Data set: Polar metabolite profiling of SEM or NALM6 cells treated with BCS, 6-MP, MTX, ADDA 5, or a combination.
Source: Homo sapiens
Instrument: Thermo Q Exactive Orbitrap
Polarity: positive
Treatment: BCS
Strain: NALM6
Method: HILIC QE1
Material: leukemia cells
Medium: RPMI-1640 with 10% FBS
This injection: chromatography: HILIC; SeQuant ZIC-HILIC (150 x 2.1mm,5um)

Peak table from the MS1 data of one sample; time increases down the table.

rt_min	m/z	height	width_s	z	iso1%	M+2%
0.19	255.111	1.2e5	21	-	-	-
0.19	124.061	6.5e4	34	-	-	-
0.19	329.112	5.3e4	9	-	-	-
0.19	176.082	4.0e4	7	-	-	-
0.24	98.074	1.6e5	9	-	-	-
0.24	124.072	1.4e5	21	-	-	-
0.24	142.061	8.4e4	57	-	-	-
0.24	124.732	7.1e4	10	-	-	-
0.24	219.135	6.8e4	40	-	-	-
0.24	150.102	5.6e4	24	-	-	-
0.24	280.162	5.6e4	25	-	-	-
0.24	287.090	5.1e4	12	-	-	-
0.29	255.100	3.2e5	22	-	-	-
0.29	96.055	8.7e4	18	-	-	-
0.29	282.115	5.1e4	13	-	-	-
0.29	168.076	4.3e4	7	-	-	-
0.29	156.101	3.3e4	7	-	-	-
0.31	75.055	6.0e5	7	-	-	-
0.31	242.174	5.9e4	27	-	-	-
0.34	139.074	6.3e5	21	-	-	-
0.34	111.066	5.0e5	18	-	-	-
0.34	76.039	4.7e5	10	-	-	-
0.34	124.078	3.1e5	24	-	-	-
0.34	103.086	1.8e5	16	-	-	-
0.34	124.098	1.4e5	10	-	-	-
0.34	119.081	1.4e5	9	-	-	-
0.34	91.050	1.3e5	21	-	-	-
0.34	133.060	6.6e4	9	-	-	-
0.34	227.183	4.1e4	6	-	-	-
0.36	124.050	3.9e5	27	-	-	-
0.36	85.076	3.3e5	13	-	-	-
0.36	274.273	2.5e5	24	1	19	-
0.36	246.242	1.7e5	16	-	-	-
0.36	89.034	1.6e5	10	-	-	-
0.36	143.039	1.6e5	99	-	-	-
0.36	98.047	1.6e5	7	-	-	-
0.36	130.061	8.0e4	9	-	-	-
0.36	198.017	7.5e4	52	-	-	-
0.36	213.098	7.4e4	24	-	-	-
0.36	169.097	7.0e4	51	-	-	-
0.36	251.088	6.9e4	15	-	-	-
0.36	123.100	5.8e4	48	-	-	-
0.36	100.050	5.2e4	9	-	-	-
0.36	82.048	5.1e4	15	-	-	-
0.36	144.076	4.8e4	9	-	-	-
0.39	522.251	9.6e4	7	-	-	-
0.39	218.211	8.8e4	18	-	-	-
0.39	103.050	6.4e4	6	-	-	-
0.39	268.092	6.1e4	19	-	-	-
0.39	682.484	5.7e4	15	-	-	-
0.39	445.382	4.3e4	13	-	-	-
0.41	330.336	4.4e5	30	-	-	-
0.41	709.514	4.2e5	7	-	-	-
0.41	154.990	2.9e5	31	-	-	-
0.41	738.547	1.7e5	15	-	-	-
0.41	764.572	1.7e5	7	-	-	-
0.41	196.016	1.5e5	30	-	-	-
0.41	156.990	1.4e5	21	-	-	-
0.41	401.198	1.2e5	19	-	-	-
0.41	385.203	1.1e5	16	-	-	-
0.41	90.091	1.1e5	18	-	-	-
0.41	118.122	7.6e4	18	-	-	-
0.41	209.153	7.5e4	13	-	-	-
0.41	165.029	7.3e4	40	-	-	-
0.41	143.081	6.8e4	18	-	-	-
0.41	436.222	6.4e4	22	-	-	-
0.41	171.993	6.3e4	18	-	-	-
0.41	451.258	5.1e4	9	-	-	-
0.41	151.021	5.1e4	19	-	-	-
0.41	260.185	5.0e4	18	-	-	-
0.41	157.060	4.9e4	15	-	-	-
0.41	339.160	4.7e4	13	-	-	-
0.41	169.133	4.3e4	12	-	-	-
0.44	120.056	1.1e5	89	-	-	-
0.44	154.080	1.0e5	72	-	-	-
0.44	124.111	9.9e4	40	-	-	-
0.44	124.105	9.6e4	21	-	-	-
0.44	132.102	7.9e4	40	-	-	-
0.44	80.049	7.2e4	28	-	-	-
0.44	250.177	6.2e4	12	-	-	-
0.44	170.092	5.3e4	7	-	-	-
0.46	123.079	8.4e5	21	-	-	-
0.46	124.124	5.7e5	6	-	-	-
0.46	82.052	3.0e5	6	-	-	-
0.46	124.076	2.3e5	22	-	-	-
0.46	268.115	8.8e4	18	-	-	-
0.46	149.094	7.4e4	9	-	-	-
0.46	164.034	6.7e4	19	-	-	-
0.46	415.389	6.5e4	30	-	-	-
0.46	328.175	4.7e4	18	-	-	-
0.46	492.202	4.5e4	13	-	-	-
0.46	256.227	3.5e4	13	-	-	-
0.51	124.123	2.8e5	13	-	-	-
0.51	331.339	1.2e5	9	-	-	-
0.51	176.139	1.1e5	15	-	-	-
0.51	145.170	1.0e5	37	-	-	-
0.51	210.094	8.1e4	40	-	-	-
0.51	137.042	6.1e4	10	-	-	-
0.51	91.724	5.1e4	15	-	-	-
0.51	289.246	4.4e4	15	-	-	-
0.51	88.112	3.9e4	9	-	-	-
0.54	113.964	5.1e4	25	-	-	-
0.56	163.075	5.8e4	10	-	-	-
0.56	123.091	5.4e4	9	-	-	-
0.59	124.050	4.4e5	10	-	-	-
0.59	146.980	8.0e4	37	-	-	-
0.59	168.029	4.9e4	15	-	-	-
0.61	73.076	1.5e5	19	-	-	-
0.64	179.112	6.1e4	6	-	-	-
0.64	144.065	5.5e4	25	-	-	-
0.64	137.034	5.2e4	19	-	-	-
0.64	219.174	4.7e4	18	-	-	-
0.66	144.982	2.1e5	30	-	-	-
0.66	98.047	1.4e5	9	-	-	-
0.66	329.005	5.1e4	28	-	-	-
0.66	307.267	4.8e4	21	-	-	-
0.66	73.040	4.4e4	22	-	-	-
0.66	397.166	3.8e4	15	-	-	-
0.69	124.098	1.8e5	12	-	-	-
0.69	141.085	1.0e5	9	-	-	-
0.69	427.166	9.7e4	51	-	-	-
0.69	142.122	9.4e4	52	-	-	-
0.69	124.062	8.0e4	35	-	-	-
0.69	156.065	7.0e4	24	-	-	-
0.69	172.169	6.7e4	19	-	-	-
0.69	172.071	6.7e4	13	-	-	-
0.69	170.096	6.3e4	19	-	-	-
0.69	367.005	5.7e4	9	-	-	-
0.69	170.092	5.7e4	12	-	-	-
0.69	136.076	5.3e4	7	-	-	-
0.69	140.126	4.9e4	12	-	-	-
0.69	182.190	3.9e4	13	-	-	-
0.74	127.086	6.8e4	7	-	-	-
0.76	125.093	1.7e5	15	-	-	-
0.76	236.110	1.1e5	59	-	-	-
0.76	245.072	5.9e4	18	-	-	-
0.76	610.279	5.8e4	13	-	-	-
0.76	280.100	5.7e4	18	-	-	-
0.81	459.415	7.0e4	24	-	-	-
0.81	97.991	5.6e4	15	-	-	-
0.84	161.050	1.6e5	61	-	-	-
0.84	124.066	1.2e5	49	-	-	-
0.84	196.060	7.2e4	18	-	-	-
0.84	124.055	5.0e4	16	-	-	-
0.84	161.096	4.6e4	25	-	-	-
0.86	156.102	7.0e4	28	-	-	-
0.86	789.617	6.7e4	13	-	-	-
0.86	88.112	6.6e4	13	-	-	-
0.86	160.097	6.5e4	21	-	-	-
0.86	451.258	6.4e4	25	-	-	-
0.86	665.459	6.3e4	10	-	-	-
0.86	179.060	6.2e4	25	-	-	-
0.86	164.143	6.1e4	23	-	-	-
0.86	250.891	5.2e4	10	-	-	-
0.86	151.021	4.8e4	10	-	-	-
0.86	449.365	4.7e4	24	-	-	-
0.89	737.545	5.2e5	12	-	-	-
0.89	128.953	4.1e5	19	-	-	-
0.89	681.482	2.3e5	12	-	-	-
0.89	254.120	2.3e5	39	-	-	-
0.89	710.516	1.2e5	44	-	-	-
0.89	358.183	9.8e4	45	-	-	-
0.89	116.081	9.6e4	23	-	-	-
0.89	98.047	9.6e4	6	-	-	-
0.89	130.061	9.5e4	19	-	-	-
0.89	551.170	8.5e4	10	-	-	-
0.89	133.060	8.4e4	27	-	-	-
0.89	112.095	7.8e4	80	-	-	-
0.89	151.096	7.7e4	13	-	-	-
0.89	260.185	6.1e4	17	-	-	-
0.89	227.175	6.1e4	21	-	-	-
0.89	144.076	5.6e4	13	-	-	-
0.89	78.956	5.5e4	23	-	-	-
0.89	245.194	5.2e4	7	-	-	-
0.89	130.159	4.7e4	15	-	-	-
0.89	103.050	4.6e4	9	-	-	-
0.91	137.065	8.3e4	65	-	-	-
0.91	765.574	8.1e4	21	-	-	-
0.91	396.162	7.2e4	45	-	-	-
0.94	234.917	5.3e4	19	-	-	-
0.94	244.154	5.1e4	27	-	-	-
0.94	219.174	5.0e4	15	-	-	-
0.96	484.253	7.3e4	27	-	-	-
0.96	363.160	4.8e4	18	-	-	-
0.96	289.247	4.1e4	15	-	-	-
1.01	98.047	9.4e4	8	-	-	-
1.01	399.346	5.8e4	41	-	-	-
1.01	367.005	5.5e4	22	-	-	-
1.01	169.060	5.5e4	14	-	-	-
1.01	180.065	5.4e4	17	-	-	-
1.01	169.133	5.1e4	9	-	-	-
1.04	112.087	2.7e5	8	-	-	-
1.04	124.099	1.7e5	14	-	-	-
1.04	181.108	1.6e5	14	-	-	-
1.04	98.074	1.2e5	22	-	-	-
1.04	142.086	6.8e4	55	-	-	-
1.04	205.086	6.7e4	53	-	-	-
1.04	80.049	6.4e4	27	-	-	-
1.04	214.090	5.3e4	10	-	-	-
1.04	240.195	5.2e4	9	-	-	-
1.06	139.074	7.4e5	14	-	-	-
1.06	165.077	1.3e5	34	-	-	-
1.06	124.732	1.1e5	11	-	-	-
1.06	138.102	8.8e4	26	-	-	-
1.06	141.085	7.9e4	23	-	-	-
1.06	183.087	7.5e4	20	-	-	-
1.06	149.094	7.3e4	22	-	-	-
1.06	164.082	7.3e4	35	-	-	-
1.06	130.086	6.1e4	16	-	-	-
1.06	164.101	5.5e4	16	-	-	-
1.06	135.055	5.4e4	11	-	-	-
1.06	111.079	4.7e4	13	-	-	-
1.09	98.074	9.2e4	23	-	-	-
1.09	109.063	7.5e4	10	-	-	-
1.09	365.025	6.9e4	30	-	-	-
1.12	72.068	7.9e5	14	-	-	-
1.12	82.052	5.6e5	16	-	-	-
1.12	99.055	4.3e5	74	-	-	-
1.12	149.082	3.6e5	35	-	-	-
1.12	98.068	1.9e5	19	-	-	-
1.12	98.047	1.7e5	7	-	-	-
1.12	100.082	1.7e5	14	-	-	-
1.12	97.039	1.3e5	28	-	-	-
1.12	101.066	1.1e5	20	-	-	-
1.12	97.063	9.5e4	19	-	-	-
1.12	101.034	8.3e4	22	-	-	-
1.12	136.050	8.0e4	65	-	-	-
1.12	96.055	7.7e4	37	-	-	-
1.12	88.021	7.7e4	46	-	-	-
1.12	204.065	6.1e4	24	-	-	-
1.12	168.076	5.6e4	27	-	-	-
1.12	137.045	5.2e4	20	-	-	-
1.20	431.384	2.6e5	15	-	-	-
1.20	764.572	2.0e5	8	1	66	-
1.20	397.202	1.3e5	16	-	-	-
1.20	512.284	1.1e5	39	-	-	-
1.20	144.138	1.0e5	33	-	-	-
1.20	353.324	8.1e4	24	-	-	-
1.20	564.223	7.1e4	10	-	-	-
1.20	72.044	6.0e4	22	-	-	-
1.23	533.292	4.6e5	13	1	28	-
1.23	386.162	2.3e5	21	-	-	-
1.23	239.148	2.0e5	15	-	-	-
1.23	278.120	1.8e5	24	-	-	-
1.23	313.117	1.6e5	24	-	-	-
1.23	538.194	1.6e5	11	-	-	-
1.23	445.382	1.4e5	13	-	-	-
1.23	595.243	1.3e5	15	-	-	-
1.23	156.102	1.2e5	42	-	-	-
1.23	503.229	1.1e5	21	-	-	-
1.23	182.190	1.1e5	13	-	-	-
1.23	309.226	1.0e5	64	-	-	-
1.23	464.372	8.0e4	25	-	-	-
1.23	113.034	7.1e4	80	-	-	-
1.23	208.169	6.8e4	41	-	-	-
1.23	142.123	6.5e4	31	-	-	-
1.23	144.065	5.4e4	21	-	-	-
1.28	290.268	1.6e5	8	-	-	-
1.28	124.104	1.5e5	18	-	-	-
1.28	401.198	1.3e5	24	-	-	-
1.28	130.159	9.4e4	39	-	-	-
1.28	186.196	8.6e4	87	-	-	-
1.28	245.072	8.2e4	23	-	-	-
1.28	118.122	8.1e4	28	-	-	-
1.28	288.114	7.9e4	13	-	-	-
1.28	130.061	7.4e4	10	-	-	-
1.28	308.167	7.4e4	20	-	-	-
1.28	170.092	7.4e4	20	-	-	-
1.28	485.219	7.3e4	13	-	-	-
1.28	372.237	7.3e4	11	-	-	-
1.28	462.209	6.6e4	18	-	-	-
1.28	109.101	6.1e4	11	-	-	-
1.28	196.060	6.1e4	10	-	-	-
1.28	153.090	4.8e4	13	-	-	-
1.31	518.255	5.0e5	11	1	30	-
1.31	506.256	4.2e5	13	-	-	-
1.31	438.220	3.9e5	15	-	-	-
1.31	435.219	3.8e5	24	1	34	-
1.31	444.379	3.6e5	50	-	-	-
1.31	448.363	3.4e5	13	-	-	-
1.31	378.169	2.7e5	71	-	-	-
1.31	461.358	2.6e5	23	1	30	-
1.31	450.255	2.3e5	15	-	-	-
1.31	548.228	2.1e5	15	-	-	-
1.31	350.156	2.1e5	28	-	-	-
1.31	723.512	2.0e5	16	-	-	-
1.31	370.167	2.0e5	15	-	-	-
1.31	255.100	2.0e5	15	-	-	-
1.31	212.212	1.7e5	15	-	-	-
1.31	159.157	1.7e5	68	-	-	-
1.31	368.167	1.7e5	39	-	-	-
1.31	374.362	1.6e5	15	-	-	-
1.31	428.384	1.6e5	13	-	-	-
1.31	184.180	1.6e5	41	-	-	-
1.31	738.547	1.5e5	15	-	-	-
1.31	412.389	1.4e5	41	-	-	-
1.31	354.227	1.4e5	46	-	-	-
1.31	198.149	1.4e5	52	-	-	-
1.31	128.107	1.3e5	47	-	-	-
1.31	453.256	1.3e5	45	-	-	-
1.31	286.248	1.2e5	16	-	-	-
1.31	194.117	1.2e5	39	-	-	-
1.31	298.127	1.1e5	21	-	-	-
1.31	436.341	1.0e5	52	-	-	-
1.31	117.138	1.0e5	26	-	-	-
1.31	399.250	8.9e4	21	-	-	-
1.31	151.096	8.8e4	37	-	-	-
1.31	459.414	8.6e4	10	-	-	-
1.31	192.138	8.4e4	37	-	-	-
1.31	610.279	8.3e4	11	-	-	-
1.31	278.247	8.0e4	41	-	-	-
1.31	242.174	7.8e4	44	-	-	-
1.31	356.242	7.7e4	10	-	-	-
1.31	238.122	7.1e4	21	-	-	-
1.31	130.097	7.0e4	37	-	-	-
1.31	210.094	6.4e4	16	-	-	-
1.31	282.142	5.9e4	13	-	-	-
1.34	99.074	6.7e5	11	-	-	-
1.34	72.068	6.6e5	11	-	-	-
1.34	104.107	1.3e5	11	-	-	-
1.34	172.071	9.1e4	15	-	-	-
1.34	144.076	7.1e4	16	-	-	-
1.34	214.090	5.4e4	10	-	-	-
1.34	172.169	4.7e4	13	-	-	-
1.34	170.081	4.1e4	13	-	-	-
1.36	72.081	9.2e4	46	-	-	-
1.36	98.074	8.9e4	11	-	-	-
1.39	133.060	8.5e4	13	-	-	-
1.39	124.063	8.2e4	41	-	-	-
1.39	142.086	6.9e4	8	-	-	-
1.39	183.087	6.5e4	7	-	-	-
1.39	169.072	5.9e4	18	-	-	-
1.42	160.096	5.5e4	26	-	-	-
1.44	313.143	9.1e4	55	-	-	-
1.44	130.086	4.9e4	8	-	-	-
1.47	150.102	7.7e4	53	-	-	-
1.47	123.091	7.7e4	55	-	-	-
1.47	279.101	5.4e4	11	-	-	-
1.50	100.076	6.9e4	33	-	-	-
1.50	432.387	6.4e4	8	-	-	-
1.50	180.065	4.5e4	10	-	-	-
1.53	128.953	4.7e5	41	-	-	-
1.53	124.123	3.8e5	7	-	-	-
1.53	115.086	8.4e4	42	-	-	-
1.53	170.096	7.2e4	53	-	-	-
1.53	123.100	7.1e4	33	-	-	-
1.53	191.164	5.9e4	39	-	-	-
1.53	367.005	5.3e4	16	-	-	-
1.55	136.076	5.3e4	18	-	-	-
1.55	89.034	4.6e4	11	-	-	-
1.58	88.021	7.2e4	24	-	-	-
1.58	237.169	6.2e4	28	-	-	-
1.58	357.170	5.4e4	11	-	-	-
1.61	124.079	5.4e5	8	-	-	-
1.61	124.049	5.3e5	24	-	-	-
1.61	124.732	9.4e4	26	-	-	-
1.61	123.446	8.4e4	24	-	-	-
1.61	302.246	7.7e4	18	-	-	-
1.61	117.070	7.4e4	20	-	-	-
1.61	187.180	7.1e4	24	-	-	-
1.61	168.065	5.9e4	26	-	-	-
1.61	72.044	5.8e4	20	-	-	-
1.63	87.092	4.1e5	10	-	-	-
1.63	124.077	2.5e5	11	-	-	-
1.63	306.263	2.5e5	133	-	-	-
1.63	119.081	1.5e5	31	-	-	-
1.63	259.088	1.3e5	34	-	-	-
1.63	141.138	1.2e5	24	-	-	-
1.63	445.977	1.1e5	23	-	-	-
1.63	193.143	9.9e4	23	-	-	-
1.63	82.048	8.5e4	16	-	-	-
1.63	124.111	7.7e4	56	-	-	-
1.63	88.112	7.7e4	37	-	-	-
1.63	523.253	7.7e4	13	-	-	-
1.63	358.183	7.3e4	10	-	-	-
1.63	210.196	6.8e4	13	-	-	-
1.63	186.148	6.7e4	13	-	-	-
1.63	103.050	6.3e4	24	-	-	-
1.63	149.059	6.2e4	10	-	-	-
1.63	553.185	6.1e4	11	-	-	-
1.63	155.106	5.9e4	16	-	-	-
1.63	298.110	4.9e4	13	-	-	-
1.66	211.169	1.2e5	41	-	-	-
1.66	124.106	1.1e5	15	-	-	-
1.66	164.143	9.7e4	36	-	-	-
1.66	104.107	8.8e4	11	-	-	-
1.66	160.096	8.3e4	8	-	-	-
1.66	300.216	8.2e4	16	-	-	-
1.66	116.081	8.0e4	31	-	-	-
1.66	151.021	6.1e4	42	-	-	-
1.66	166.050	5.8e4	15	-	-	-
1.66	130.061	5.7e4	20	-	-	-
1.66	308.167	5.5e4	10	-	-	-
1.69	124.097	1.9e5	11	-	-	-
1.69	124.101	1.4e5	23	-	-	-
1.69	170.117	1.4e5	56	-	-	-
1.69	124.070	1.3e5	24	-	-	-
1.69	305.141	9.6e4	24	-	-	-
1.69	124.063	8.7e4	23	-	-	-
1.69	329.004	8.0e4	56	-	-	-
